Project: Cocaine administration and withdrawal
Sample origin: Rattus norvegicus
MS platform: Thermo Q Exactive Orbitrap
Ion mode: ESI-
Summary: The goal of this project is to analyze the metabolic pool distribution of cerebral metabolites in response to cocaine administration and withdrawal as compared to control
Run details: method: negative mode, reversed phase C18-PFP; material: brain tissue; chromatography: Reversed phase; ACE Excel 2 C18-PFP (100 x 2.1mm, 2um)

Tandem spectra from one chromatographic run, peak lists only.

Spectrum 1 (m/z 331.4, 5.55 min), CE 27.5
313.3:100 314.3:14

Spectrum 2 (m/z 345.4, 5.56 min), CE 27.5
313.3:100 314.3:22 331.2:5

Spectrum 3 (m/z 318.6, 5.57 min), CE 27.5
273.2:5 297.6:20 298.5:100 299.3:21 318.4:5

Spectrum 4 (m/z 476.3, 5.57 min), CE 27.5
279.3:100 280.3:6

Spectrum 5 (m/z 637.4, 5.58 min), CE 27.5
317.6:13 318.4:34 365.7:6 505.4:100 506.5:43 581.5:7 593.5:7 604.8:4 637.1:4

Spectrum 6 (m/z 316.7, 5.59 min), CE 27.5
245.4:6 296.6:12 297.5:100 298.5:23 316.6:4

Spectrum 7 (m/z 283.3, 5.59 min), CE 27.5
238.5:2 265.3:57 266.2:8 283.3:100

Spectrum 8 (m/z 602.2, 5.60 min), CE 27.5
253.2:5 283.2:5 295.0:6 455.3:100 481.4:10 527.4:5 539.7:13 540.3:75 543.6:5

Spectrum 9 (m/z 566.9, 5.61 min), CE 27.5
295.3:29 311.4:69 336.3:53 340.3:32 364.7:31 519.5:47 534.8:100 535.5:28 548.4:24 549.6:41

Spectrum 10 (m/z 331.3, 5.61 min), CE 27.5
313.3:100 314.3:14

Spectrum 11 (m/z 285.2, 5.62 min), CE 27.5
256.3:5 266.2:100 267.5:9 285.5:19

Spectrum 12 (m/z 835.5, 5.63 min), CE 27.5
241.0:19 255.2:47 281.3:33 297.0:18 391.2:60 417.2:15 553.2:100 554.3:23 571.3:20 579.3:30

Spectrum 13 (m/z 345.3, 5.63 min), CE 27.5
313.3:100 314.3:20 331.3:5

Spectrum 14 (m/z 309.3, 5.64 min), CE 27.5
209.3:5 281.1:8 291.3:100 292.4:8 309.3:45

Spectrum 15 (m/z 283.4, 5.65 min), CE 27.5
174.1:22 175.8:8 211.0:5 238.4:6 239.0:10 253.0:13 264.2:11 265.3:95 266.2:11 283.3:100

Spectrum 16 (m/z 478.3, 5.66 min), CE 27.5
281.2:100

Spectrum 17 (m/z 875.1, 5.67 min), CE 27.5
571.4:6 597.3:4 741.7:100 742.7:66 743.7:26

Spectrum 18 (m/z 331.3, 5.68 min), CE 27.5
313.3:100 314.2:23 331.3:5

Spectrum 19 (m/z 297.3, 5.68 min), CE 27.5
183.1:39 184.1:27 238.8:9 252.3:19 253.3:12 279.2:100 280.6:20 281.2:9 282.1:9 297.3:33

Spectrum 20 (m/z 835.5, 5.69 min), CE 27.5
255.2:40 281.1:26 283.3:25 391.2:62 419.2:29 553.3:100 554.3:24 571.4:22 579.3:28 581.3:45

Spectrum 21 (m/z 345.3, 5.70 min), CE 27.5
313.2:100 314.2:21 331.3:5

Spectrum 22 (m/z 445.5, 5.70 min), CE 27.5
191.0:10 295.2:5 313.3:100 314.2:22 415.4:31 416.4:11 427.4:14 428.4:5

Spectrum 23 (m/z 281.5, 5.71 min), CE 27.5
209.3:8 237.1:20 239.3:8 244.5:9 248.1:10 251.2:10 262.2:100 263.2:100 264.1:42 281.2:89

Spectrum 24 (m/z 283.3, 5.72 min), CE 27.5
135.1:7 174.2:19 186.9:20 199.4:11 227.2:12 239.2:18 264.0:10 265.2:100 266.2:18 283.3:66

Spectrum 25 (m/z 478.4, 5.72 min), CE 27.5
281.3:100 282.3:6

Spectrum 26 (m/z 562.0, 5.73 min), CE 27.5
256.0:6 336.5:7 427.4:38 428.4:100 429.4:33 430.5:8 499.4:9 532.8:14 543.7:7 544.5:8

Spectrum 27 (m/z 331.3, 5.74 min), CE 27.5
313.4:100 314.3:15

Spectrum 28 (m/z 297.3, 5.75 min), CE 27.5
182.9:31 184.2:22 251.8:21 253.2:23 279.4:100 280.2:66 281.1:15 282.2:61 294.2:22 297.3:48

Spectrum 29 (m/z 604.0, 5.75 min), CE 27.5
457.3:100 483.3:16 541.6:5 542.4:66

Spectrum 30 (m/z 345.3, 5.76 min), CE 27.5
313.3:100 314.2:15

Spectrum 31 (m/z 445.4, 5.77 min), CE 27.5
191.0:10 295.3:5 313.3:100 314.3:22 415.4:34 416.4:10 427.4:13 428.4:5

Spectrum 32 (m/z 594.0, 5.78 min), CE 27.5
325.5:4 326.2:6 433.3:100 459.2:6 499.2:5 531.6:5 532.5:8 562.3:5 565.0:5

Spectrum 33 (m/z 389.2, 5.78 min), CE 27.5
297.2:100 315.2:77

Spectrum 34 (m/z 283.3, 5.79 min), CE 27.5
83.0:13 135.0:16 174.1:62 175.1:11 187.1:26 189.1:11 199.1:28 263.2:13 265.2:100 266.3:19

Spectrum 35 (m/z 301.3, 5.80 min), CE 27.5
203.2:5 257.2:100 283.2:4

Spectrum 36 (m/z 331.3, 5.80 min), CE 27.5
313.3:100 314.3:14

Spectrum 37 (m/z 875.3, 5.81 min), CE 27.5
728.6:9 741.7:100 742.7:57 743.8:22

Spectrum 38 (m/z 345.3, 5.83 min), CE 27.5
313.3:100 314.3:16

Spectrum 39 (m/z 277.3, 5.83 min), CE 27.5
179.0:5 233.2:100 259.3:24 260.2:5

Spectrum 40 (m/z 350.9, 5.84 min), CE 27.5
233.2:95 259.3:22 277.3:100 330.5:5 335.2:62 336.2:53 337.3:8 351.3:5

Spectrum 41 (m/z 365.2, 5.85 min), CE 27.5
273.1:100 291.2:43

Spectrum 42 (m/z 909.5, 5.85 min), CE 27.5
283.2:54 284.4:8 297.1:11 327.3:10 419.2:49 420.3:11 581.3:100 582.4:19 599.4:24 625.3:18

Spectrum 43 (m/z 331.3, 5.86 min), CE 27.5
313.3:100 314.2:17

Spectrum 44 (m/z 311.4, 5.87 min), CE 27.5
183.0:32 184.0:8 209.1:6 277.8:8 293.4:100 294.4:18 311.4:46

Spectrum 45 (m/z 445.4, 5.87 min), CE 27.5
191.0:9 295.4:4 313.2:100 314.3:22 415.4:33 416.4:11 427.3:13 428.4:4

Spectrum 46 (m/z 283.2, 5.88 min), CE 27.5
135.0:11 174.1:17 199.0:10 239.1:8 251.3:8 252.7:9 264.3:10 265.3:100 266.3:13 283.4:95

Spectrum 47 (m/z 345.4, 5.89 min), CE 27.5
313.3:100 314.3:16

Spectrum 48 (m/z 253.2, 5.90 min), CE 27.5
83.0:1 127.1:1 209.1:3 217.3:1 219.9:1 233.0:1 235.2:16 236.3:4 253.2:100

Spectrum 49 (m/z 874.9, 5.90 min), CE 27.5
741.6:100 742.7:59 743.7:20

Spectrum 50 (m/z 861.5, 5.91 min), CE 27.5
281.2:66 282.2:13 297.1:11 417.3:62 418.3:10 579.3:100 580.4:24 597.4:17 698.4:9 799.7:6

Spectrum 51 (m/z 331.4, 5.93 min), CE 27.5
313.3:100 314.3:18

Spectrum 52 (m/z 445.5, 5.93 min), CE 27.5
191.0:10 295.2:5 313.3:100 314.2:22 415.4:33 416.4:11 427.4:13 428.4:5

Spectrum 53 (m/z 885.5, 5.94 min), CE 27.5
283.3:68 297.1:15 303.3:21 419.3:63 579.3:33 580.7:13 581.4:100 582.5:22 599.4:29 601.3:15

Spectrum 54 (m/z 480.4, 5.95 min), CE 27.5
408.3:8 409.4:100 423.5:9 424.3:62 425.4:8

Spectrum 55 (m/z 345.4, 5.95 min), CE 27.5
313.3:100 314.3:16

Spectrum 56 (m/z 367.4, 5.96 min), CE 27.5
292.4:18 309.2:19 310.1:100 311.3:24 325.3:20 349.5:67 350.5:25 351.2:40 352.2:31 353.3:26

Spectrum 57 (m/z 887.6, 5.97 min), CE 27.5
283.3:47 297.2:10 303.3:16 419.3:64 420.3:12 581.4:100 582.3:25 599.3:22 600.6:10 601.4:15

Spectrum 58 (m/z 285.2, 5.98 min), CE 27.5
123.0:4 159.1:9 161.1:5 174.1:71 189.2:10 201.2:15 255.2:5 265.2:8 267.2:100 268.2:9

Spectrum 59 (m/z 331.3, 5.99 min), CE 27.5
313.3:100 314.3:15

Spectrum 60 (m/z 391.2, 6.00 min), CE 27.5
299.2:100 317.1:43
